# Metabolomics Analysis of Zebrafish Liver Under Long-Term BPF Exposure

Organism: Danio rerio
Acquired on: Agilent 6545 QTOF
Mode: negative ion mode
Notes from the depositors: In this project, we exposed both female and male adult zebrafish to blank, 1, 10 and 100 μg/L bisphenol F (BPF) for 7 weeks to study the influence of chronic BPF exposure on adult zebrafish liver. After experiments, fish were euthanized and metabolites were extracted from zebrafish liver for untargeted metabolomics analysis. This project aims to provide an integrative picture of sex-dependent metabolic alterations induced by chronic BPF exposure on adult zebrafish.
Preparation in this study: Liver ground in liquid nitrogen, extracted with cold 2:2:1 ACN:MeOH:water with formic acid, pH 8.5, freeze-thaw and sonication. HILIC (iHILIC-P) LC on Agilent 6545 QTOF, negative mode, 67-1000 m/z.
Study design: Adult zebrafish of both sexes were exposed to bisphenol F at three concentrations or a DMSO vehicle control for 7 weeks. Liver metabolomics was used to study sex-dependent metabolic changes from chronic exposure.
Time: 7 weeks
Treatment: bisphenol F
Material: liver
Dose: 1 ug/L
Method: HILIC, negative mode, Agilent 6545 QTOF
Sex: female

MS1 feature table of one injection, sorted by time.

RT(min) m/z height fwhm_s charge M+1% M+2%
0.25 85.0 3.4e2 6 - - -
0.51 85.0 3.7e2 12 - - -
0.51 957.0 2.4e2 8 - - -
0.61 270.9 4.2e2 4 - - -
0.61 261.9 4.2e2 7 - - -
0.61 279.9 4.0e2 10 - - -
0.63 105.9 3.1e2 9 - - -
0.71 256.2 3.6e2 12 - - -
0.73 136.0 3.7e2 21 - - -
0.74 210.9 3.4e2 13 - - -
0.74 238.1 2.7e2 9 - - -
0.76 499.2 3.3e2 9 - - -
0.78 195.9 2.9e2 10 - - -
0.79 485.1 3.5e2 14 - - -
0.83 272.9 4.1e2 14 - - -
0.83 174.0 3.0e2 13 - - -
0.89 150.0 2.9e2 14 - - -
0.89 89.0 2.7e2 14 - - -
0.91 93.0 3.4e2 41 - - -
0.93 319.2 4.4e2 7 - - -
0.94 481.3 3.0e2 6 - - -
0.94 381.2 2.8e2 6 - - -
0.96 261.0 4.0e2 4 - - -
0.96 360.2 3.2e2 5 - - -
0.98 368.3 3.0e2 6 - - -
0.99 125.9 3.1e2 9 - - -
1.01 239.1 4.4e2 9 - - -
1.01 299.3 4.0e2 4 - - -
1.03 812.5 3.5e2 4 - - -
1.03 810.5 3.0e2 5 - - -
1.04 401.3 4.4e2 5 - - -
1.04 418.3 4.2e2 5 - - -
1.04 244.1 4.0e2 5 - - -
1.04 350.3 3.6e2 4 - - -
1.06 776.5 4.2e2 5 - - -
1.09 897.6 4.0e2 5 - - -
1.09 862.5 3.7e2 6 - - -
1.09 384.1 3.2e2 5 - - -
1.11 966.0 2.8e2 15 - - -
1.18 381.2 4.1e2 8 - - -
1.19 85.0 3.1e2 9 - - -
1.23 93.0 3.3e2 6 - - -
1.32 147.0 3.5e2 5 - - -
1.34 229.1 4.4e2 7 - - -
1.37 343.1 4.0e2 6 - - -
1.39 214.0 4.0e2 6 - - -
1.41 232.9 2.9e2 6 - - -
1.47 742.4 3.8e2 13 - - -
1.54 580.3 2.9e2 4 - - -
1.56 272.9 3.1e2 10 - - -
1.57 336.9 4.0e2 26 - - -
1.62 92.0 3.2e2 9 - - -
1.64 75.0 2.8e2 11 - - -
1.67 840.5 4.3e2 16 - - -
1.67 117.9 3.5e2 10 - - -
1.69 892.6 4.0e2 11 - - -
1.69 150.0 3.7e2 18 - - -
1.69 762.5 3.1e2 6 - - -
1.69 106.0 2.8e2 9 - - -
1.71 890.5 3.0e2 6 - - -
1.72 69.0 2.7e2 7 - - -
1.72 850.6 2.6e2 8 - - -
1.74 818.5 3.7e2 8 - - -
1.74 894.6 3.3e2 9 - - -
1.76 529.3 3.6e2 6 - - -
1.79 265.1 3.5e2 7 - - -
1.82 241.1 4.3e2 5 - - -
1.84 85.0 3.8e2 8 - - -
1.86 93.0 3.2e2 29 - - -
1.87 284.3 3.1e2 37 - - -
1.97 256.2 3.3e2 10 - - -
1.97 81.0 3.2e2 13 - - -
2.07 272.9 3.8e2 20 - - -
2.15 101.1 4.2e2 18 - - -
2.17 256.2 3.4e2 26 - - -
2.19 464.1 2.9e2 5 - - -
2.22 174.0 3.3e2 27 - - -
2.24 161.0 3.4e2 8 - - -
2.24 125.9 2.8e2 15 - - -
2.27 175.0 3.3e2 9 - - -
2.34 150.0 3.3e2 35 - - -
2.35 224.5 3.6e2 9 - - -
2.40 101.0 4.4e2 33 - - -
2.40 163.0 3.7e2 7 - - -
2.40 238.1 3.3e2 10 - - -
2.42 263.1 3.4e2 6 - - -
2.44 232.9 4.3e2 27 - - -
2.44 93.0 3.1e2 18 - - -
2.49 189.0 4.0e2 6 - - -
2.50 343.1 3.3e2 6 - - -
2.52 272.9 4.0e2 23 - - -
2.52 129.0 3.8e2 35 - - -
2.54 101.1 3.7e2 15 - - -
2.55 485.1 2.9e2 25 - - -
2.58 966.0 2.8e2 12 - - -
2.62 123.9 3.6e2 14 - - -
2.67 284.3 3.0e2 10 - - -
2.67 236.0 2.8e2 8 - - -
2.72 101.1 3.4e2 8 - - -
2.77 105.9 3.3e2 8 - - -
2.78 93.0 3.4e2 45 - - -
2.80 197.0 2.9e2 5 - - -
2.82 624.2 3.6e2 7 - - -
2.83 101.0 4.4e2 11 - - -
2.85 966.0 3.0e2 19 - - -
2.87 288.1 3.2e2 6 - - -
2.87 221.1 3.2e2 10 - - -
2.90 284.3 3.3e2 22 - - -
2.97 340.0 4.4e2 10 - - -
2.97 256.2 3.3e2 10 - - -
2.98 71.0 3.7e2 12 - - -
3.02 256.2 3.6e2 10 - - -
3.07 297.2 3.6e2 37 - - -
3.07 105.9 3.2e2 16 - - -
3.07 171.1 2.7e2 7 - - -
3.10 101.1 3.4e2 8 - - -
3.10 125.9 2.6e2 9 - - -
3.13 208.9 3.0e2 31 - - -
3.13 85.0 2.7e2 18 - - -
3.15 279.0 3.4e2 7 - - -
3.20 180.0 4.1e2 12 - - -
3.28 154.9 4.0e2 38 - - -
3.28 256.2 3.5e2 20 - - -
3.30 123.9 3.6e2 41 - - -
3.30 85.0 2.9e2 13 - - -
3.31 305.0 3.8e2 8 - - -
3.33 157.1 4.3e2 4 - - -
3.35 99.0 3.1e2 8 - - -
3.35 239.1 3.1e2 13 - - -
3.38 400.1 3.0e2 11 - - -
3.40 346.1 3.7e2 8 - - -
3.40 101.1 3.7e2 6 - - -
3.40 250.1 3.4e2 12 - - -
3.41 314.1 3.6e2 8 - - -
3.45 157.1 4.3e2 9 - - -
3.45 101.0 3.3e2 4 - - -
3.46 359.0 3.1e2 8 - - -
3.50 281.0 3.8e2 15 - - -
3.51 101.0 3.5e2 35 - - -
3.51 93.0 2.9e2 15 - - -
3.63 101.1 3.4e2 46 - - -
3.66 966.0 2.3e2 6 - - -
3.68 403.9 4.2e2 17 - - -
3.70 369.1 4.2e2 30 - - -
3.70 328.0 2.7e2 6 - - -
3.81 123.9 3.1e2 22 - - -
3.83 157.1 3.7e2 11 - - -
3.84 345.0 3.3e2 6 - - -
3.86 85.0 4.4e2 28 - - -
3.86 105.9 3.3e2 6 - - -
3.86 272.9 2.4e2 10 - - -
3.88 338.0 4.3e2 7 - - -
3.88 356.1 3.4e2 7 - - -
3.88 184.1 3.3e2 13 - - -
3.88 190.0 3.2e2 13 - - -
3.89 81.0 3.7e2 40 - - -
3.91 147.0 4.1e2 38 - - -
4.03 880.5 4.0e2 5 - - -
4.04 157.1 3.3e2 30 - - -
4.04 763.5 3.0e2 4 - - -
4.14 587.3 3.4e2 5 - - -
4.18 535.2 4.3e2 5 - - -
4.19 242.1 4.2e2 6 - - -
4.19 188.1 3.9e2 7 - - -
4.24 143.1 3.2e2 25 - - -
4.26 105.9 2.9e2 8 - - -
4.29 446.1 3.7e2 8 - - -
4.36 115.1 3.4e2 10 - - -
4.38 524.7 3.7e2 4 - - -
4.38 131.1 3.2e2 6 - - -
4.39 89.0 3.4e2 23 - - -
4.44 336.1 3.2e2 18 - - -
4.46 141.0 3.5e2 14 - - -
4.47 256.1 3.8e2 21 - - -
4.47 315.0 3.3e2 13 - - -
4.49 343.1 3.6e2 4 - - -
4.59 173.0 3.1e2 6 - - -
4.62 102.1 3.5e2 10 - - -
4.62 99.0 3.5e2 5 - - -
4.64 159.1 3.8e2 4 - - -
4.64 293.2 2.8e2 5 - - -
4.69 89.0 4.0e2 16 - - -
4.69 169.9 3.7e2 7 - - -
4.71 284.0 3.1e2 4 - - -
4.74 167.9 3.9e2 6 - - -
4.74 101.0 3.2e2 31 - - -
4.77 101.1 2.8e2 13 - - -
4.79 143.1 3.3e2 21 - - -
4.84 87.0 4.3e2 19 - - -
4.84 293.2 4.2e2 9 - - -
4.84 169.1 3.3e2 9 - - -
4.86 89.0 3.5e2 9 - - -
4.89 375.1 3.0e2 4 - - -
4.92 288.9 3.7e2 7 - - -
4.94 140.1 4.2e2 39 - - -
4.97 226.0 4.3e2 13 - - -
4.97 248.1 3.1e2 6 - - -
4.97 136.9 2.9e2 5 - - -
4.99 312.9 4.0e2 5 - - -
4.99 165.0 3.7e2 14 - - -
